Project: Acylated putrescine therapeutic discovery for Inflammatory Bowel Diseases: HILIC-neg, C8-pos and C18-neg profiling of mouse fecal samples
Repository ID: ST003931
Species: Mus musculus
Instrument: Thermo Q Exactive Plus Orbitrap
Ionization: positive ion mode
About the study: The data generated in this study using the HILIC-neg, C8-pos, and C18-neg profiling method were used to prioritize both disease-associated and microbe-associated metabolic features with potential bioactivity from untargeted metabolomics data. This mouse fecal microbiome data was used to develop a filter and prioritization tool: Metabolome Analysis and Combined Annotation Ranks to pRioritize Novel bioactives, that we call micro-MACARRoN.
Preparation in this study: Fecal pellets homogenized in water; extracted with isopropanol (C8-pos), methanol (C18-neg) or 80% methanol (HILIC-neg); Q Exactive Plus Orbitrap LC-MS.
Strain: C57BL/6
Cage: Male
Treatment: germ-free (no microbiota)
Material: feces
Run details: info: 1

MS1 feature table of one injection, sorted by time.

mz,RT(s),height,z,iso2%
494.324,272,5.4e5,1,-
419.277,272,4.6e5,1,-
428.337,272,2.2e5,1,-
485.347,272,2.1e5,1,-
250.214,272,1.9e5,-,-
371.163,273,5.0e5,1,-
463.303,273,2.8e5,-,-
237.164,273,4.6e5,1,-
584.380,273,1.9e5,1,-
549.380,273,1.8e5,-,-
368.316,274,7.0e5,1,-
390.298,274,6.3e5,1,-
360.362,274,3.0e5,1,-
527.367,274,2.8e5,1,-
696.416,274,2.5e5,1,-
637.431,275,4.7e5,2,-
701.372,275,3.2e5,-,-
422.324,275,2.9e5,-,-
766.531,275,2.3e5,-,-
596.416,275,1.8e5,1,-
722.505,275,4.5e5,1,-
577.374,275,2.0e5,1,-
390.321,275,1.8e5,-,-
322.274,275,3.2e5,1,-
450.157,275,2.0e5,-,-
344.256,275,1.9e5,-,-
411.322,275,1.9e5,-,-
330.300,276,3.2e5,-,-
482.324,276,6.5e5,1,-
309.240,277,3.6e5,-,-
660.942,277,2.1e5,2,-
630.442,278,4.6e5,1,-
302.938,278,2.1e5,-,-
564.403,278,8.0e5,-,-
608.429,278,6.2e5,1,-
652.455,278,2.7e5,2,-
382.331,278,2.2e5,-,-
311.294,278,1.8e5,-,-
439.365,278,2.9e5,1,-
326.305,278,2.2e5,-,-
586.416,279,7.9e5,2,-
630.944,279,3.3e5,1,-
498.364,279,6.3e5,2,-
555.293,279,4.6e5,1,-
573.303,279,3.1e5,1,-
427.267,279,2.7e5,-,-
346.331,279,2.2e5,1,-
542.390,279,8.1e5,2,-
564.905,279,5.7e5,2,-
437.374,279,1.9e5,-,-
608.931,280,4.5e5,1,-
409.342,280,2.7e5,1,-
682.954,280,2.6e5,1,-
237.221,280,2.1e5,-,-
520.376,280,4.8e5,2,-
401.247,280,3.0e5,1,-
656.436,280,2.6e5,-,-
391.224,281,5.6e5,-,-
335.258,281,1.1e6,1,-
384.310,281,9.0e5,-,-
269.247,281,4.9e5,-,-
410.307,281,2.4e5,-,-
683.456,281,2.0e5,-,-
396.291,281,4.4e5,-,-
365.246,281,3.0e5,1,-
455.193,281,3.0e5,1,-
243.210,281,2.6e5,-,-
369.242,281,2.2e5,-,-
314.269,281,2.1e5,-,-
229.216,282,1.0e6,1,-
630.511,282,9.9e5,1,10
685.482,282,6.7e5,1,-
387.205,282,6.7e5,-,-
671.537,282,5.6e5,1,-
393.222,282,5.1e5,1,-
401.221,282,4.2e5,-,-
342.212,282,3.9e5,-,-
680.526,282,3.7e5,1,-
359.295,282,3.3e5,-,-
243.232,282,3.1e5,1,-
634.472,282,2.9e5,-,-
644.525,282,2.9e5,1,-
657.447,282,2.6e5,1,-
350.234,282,2.4e5,-,-
523.180,282,2.1e5,-,-
721.553,282,1.8e5,1,-
351.231,282,8.6e5,1,-
345.279,282,3.8e5,-,-
329.249,282,3.6e5,-,-
457.239,282,3.3e5,1,-
452.284,282,3.2e5,-,-
343.264,282,2.7e5,-,-
629.514,282,2.5e5,-,-
250.086,282,1.8e5,-,-
653.477,282,3.9e5,-,-
271.205,282,2.1e5,-,-
469.208,282,2.1e5,-,-
385.314,282,2.6e5,-,-
328.321,283,4.0e5,1,-
384.259,283,3.8e5,-,-
